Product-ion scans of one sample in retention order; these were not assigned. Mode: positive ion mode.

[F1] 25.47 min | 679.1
237.2|690;253.1|529;267.0|406;271.1|389;299.1|515;309.1|473;325.1|734;337.1|476
341.2|590;344.2|382;345.2|763;355.1|820;355.4|536;357.2|999;389.1|394;418.9|377
461.1|738;505.1|414;549.2|384;604.0|522;627.2|380;647.2|444

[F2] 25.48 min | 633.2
195.1|963;197.1|699;235.2|623;237.1|577;251.1|719;253.1|972;255.2|580;295.2|789
297.2|999;309.2|654;311.1|699;313.5|770;327.1|683;341.2|693;355.2|757;387.1|566
388.2|573;427.2|572;439.3|642;441.3|728;559.3|778;597.4|575

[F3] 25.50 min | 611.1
179.2|635;222.9|362;255.2|397;256.1|411;266.8|388;277.2|561;305.1|543;307.1|566
344.2|367;355.1|708;365.2|515;369.3|708;383.3|372;399.2|408;467.2|395;477.2|508
537.3|999;569.2|374;575.3|969;592.3|592;593.2|854;593.5|400

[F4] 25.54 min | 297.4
195.1|999;195.5|116;203.2|439

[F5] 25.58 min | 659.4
197.0|431;251.2|478;311.1|489;340.1|457;343.2|442;353.2|706;357.2|482;361.2|518
371.1|450;382.1|408;383.4|454;385.3|406;387.2|634;397.1|452;399.2|669;413.1|555
471.3|432;473.3|396;529.3|999;584.2|495;623.1|556;625.3|456

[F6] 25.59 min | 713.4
225.1|391;239.3|519;249.1|340;262.1|336;262.8|329;267.4|342;276.9|340;329.2|383
333.1|391;341.2|700;373.1|511;385.2|999;420.2|579;460.2|520;466.3|493;489.4|387
491.3|369;493.3|354;539.3|472;625.3|533;639.3|596;676.3|566

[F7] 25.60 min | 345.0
97.4|123;114.3|97;123.4|124;137.3|122;139.2|94;141.4|86;179.0|204;198.0|96
213.2|165;247.9|87;255.1|352;265.2|91;271.1|452;271.4|167;286.1|193;299.0|311
315.2|105;326.2|342;326.6|90;327.2|999;327.6|122;345.1|803

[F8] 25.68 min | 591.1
195.0|431;211.1|272;221.2|238;235.1|319;255.0|999;267.3|237;269.1|448;283.1|274
295.2|427;311.2|205;327.3|354;329.1|463;369.1|265;385.1|323;387.2|224;403.1|349
461.1|308;503.3|282;517.3|499;525.2|361;559.3|448;573.3|513

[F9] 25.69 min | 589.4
223.1|444;237.1|999;251.0|494;252.0|380;254.1|277;268.2|355;307.1|310;309.0|531
312.2|264;313.1|411;314.2|323;327.1|378;341.1|265;369.1|440;381.4|601;383.2|602
415.3|507;427.2|323;514.3|338;515.3|430;542.3|323;570.3|389

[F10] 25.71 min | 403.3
165.1|23;179.2|22;181.1|31;197.1|29;211.1|38;255.1|25;269.2|24;271.1|48
283.3|999;283.6|203;284.2|209;284.6|54;329.2|98;329.6|24;385.1|160;385.5|27
403.1|24

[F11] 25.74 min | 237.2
123.7|499;180.1|543;201.1|999;201.4|94

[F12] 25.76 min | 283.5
81.8|117;82.1|40;85.6|32;91.6|56;95.6|98;97.6|148;98.7|32;107.3|71
107.6|33;109.6|65;112.4|90;121.0|120;121.3|66;123.4|127;135.2|93;149.5|106
153.4|39;163.5|209;237.1|46;267.1|203;283.3|999;283.7|126

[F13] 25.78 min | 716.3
211.1|328;253.2|352;309.1|562;337.2|439;339.1|715;351.2|716;379.2|390;407.3|326
425.2|999;435.3|405;440.2|391;455.1|492;457.3|368;467.3|330;479.1|427;483.3|512
527.3|469;530.4|351;557.3|407;563.5|788;599.7|423;641.2|465

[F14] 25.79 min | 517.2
195.0|380;209.1|401;237.1|348;255.1|419;271.1|999;277.2|218;285.2|255;297.1|393
325.2|422;327.2|374;343.2|267;357.1|401;366.1|243;385.2|324;387.2|318;401.2|284
421.1|268;443.2|346;444.3|306;498.2|254;498.7|413;499.3|311

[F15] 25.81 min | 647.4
195.2|461;231.1|430;249.1|430;255.1|999;268.9|403;279.0|480;285.2|528;311.2|760
324.2|636;325.2|517;327.2|319;329.2|390;341.2|310;351.1|543;387.1|322;401.3|482
404.3|474;499.2|722;517.3|589;573.3|466;593.3|338;597.4|436

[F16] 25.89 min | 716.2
211.2|452;237.0|500;253.1|715;267.2|999;271.0|665;295.1|425;345.2|648;353.1|496
360.9|454;381.2|799;401.2|432;419.2|927;421.3|483;437.2|521;441.2|725;443.2|472
477.2|470;497.2|412;507.3|724;509.2|529;568.3|490;595.3|479

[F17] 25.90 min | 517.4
197.1|622;206.9|356;235.1|441;237.0|350;255.1|999;267.2|541;269.1|554;271.1|444
283.0|579;295.1|394;309.1|700;311.2|472;325.2|330;357.2|649;369.2|652;385.2|527
387.2|339;397.1|371;443.2|830;445.2|504;481.2|436;499.3|395

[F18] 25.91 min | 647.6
197.2|321;251.2|434;255.1|420;271.1|329;291.2|332;293.2|528;309.1|999;311.1|530
327.1|338;329.2|319;341.1|407;351.2|303;371.2|355;383.2|339;385.2|365;437.2|291
443.1|408;455.2|305;485.2|306;497.2|498;515.2|342;517.2|352

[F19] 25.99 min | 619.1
177.0|467;209.0|543;232.2|421;248.9|499;251.3|369;323.2|591;325.2|457;327.1|384
328.1|346;341.1|999;345.2|902;352.3|368;357.2|350;429.3|344;431.3|417;446.2|623
460.2|482;513.3|786;531.2|567;544.2|442;600.2|362;601.2|440

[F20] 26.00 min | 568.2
197.1|659;200.1|301;221.1|393;225.1|396;271.1|897;279.1|317;293.0|299;313.1|467
339.3|354;345.2|604;351.2|788;359.1|563;363.3|358;367.1|341;383.2|387;401.4|281
417.8|320;425.2|294;435.2|296;493.3|999;494.3|545;494.9|512

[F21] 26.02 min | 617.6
223.2|562;229.2|469;255.1|451;279.1|624;280.1|467;293.0|616;313.1|822;325.2|778
329.2|645;351.3|625;353.1|542;355.2|551;357.2|481;358.2|575;373.0|528;408.1|999
453.6|459;465.2|524;485.2|590;541.4|502;558.3|629;617.8|556

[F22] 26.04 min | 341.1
123.7|187;197.1|999;197.5|109;266.2|375;266.6|35

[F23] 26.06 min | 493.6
196.9|534;197.3|68;251.2|232;254.8|477;255.2|44;285.2|44;295.2|999;295.6|124
301.1|688;301.5|81;311.1|641;311.5|77;361.3|264;369.2|949;369.6|98;403.3|719
403.7|75;419.1|100

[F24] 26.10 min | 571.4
189.3|618;209.0|758;251.0|689;253.1|999;263.1|503;265.0|469;286.2|408;295.1|485
307.0|694;310.1|422;323.0|520;325.2|530;351.1|584;357.2|566;383.2|704;397.2|485
423.0|445;439.2|693;483.3|418;499.1|418;501.3|815;511.3|444

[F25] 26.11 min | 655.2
221.1|546;267.2|449;283.1|384;301.1|433;319.1|361;345.2|638;372.2|792;375.1|541
391.2|473;403.2|478;445.3|372;451.3|762;452.1|469;466.9|383;517.3|401;532.2|461
535.2|583;581.3|620;609.1|600;620.2|417;633.7|507;636.4|999

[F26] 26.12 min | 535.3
181.1|390;195.0|382;197.0|412;211.0|999;239.1|787;255.2|657;271.1|470;285.0|315
313.1|395;329.1|899;343.1|518;345.2|380;359.9|358;387.2|474;403.2|530;443.2|359
461.3|640;477.2|295;489.5|311;499.2|344;502.2|395;517.2|714

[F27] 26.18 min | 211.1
123.2|386;123.6|45;193.1|999;193.5|122

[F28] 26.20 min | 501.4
163.1|392;169.1|387;177.1|275;197.1|682;209.1|486;221.1|310;235.1|428;237.0|329
239.1|480;251.1|449;255.1|554;279.1|309;281.2|557;295.2|478;311.1|510;337.2|319
341.2|512;369.2|999;427.2|679;467.2|317;469.3|330;483.2|907

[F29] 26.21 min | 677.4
209.1|399;211.0|381;267.3|475;285.3|333;311.2|348;327.1|404;341.1|340;357.1|999
371.2|304;375.2|291;397.1|308;413.2|353;455.2|419;545.4|350;561.5|292;588.3|365
589.3|428;591.3|475;603.3|453;603.9|299;642.3|434;659.1|370

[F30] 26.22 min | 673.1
252.9|772;267.0|536;267.9|609;279.2|581;293.2|999;311.3|694;363.3|603;367.1|801
379.1|544;397.2|475;399.1|650;409.3|555;414.1|590;453.1|627;487.2|633;500.4|532
501.3|534;541.2|537;561.3|569;578.9|483;597.2|637;641.3|534

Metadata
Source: Heteropterys umbellata
Mass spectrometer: Amazon SL (Bruker Daltonics amaZon series)
Preparation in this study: Dried plant material extracted with 80% ethanol; Shimadzu HPLC, Phenomenex C18 Luna column (250 x 4.6 mm, 5 um); Bruker Amazon SL ion trap, ESI positive, auto MSn.
Method: LC-MS/MS positive ESI, C18, ion trap
Extract: ethanol-water (4:1)
Setting: Minas Gerais, Brazil
Material: leaves
Project: Heteropterys umbellata (Malpighiaceae) plant extracts
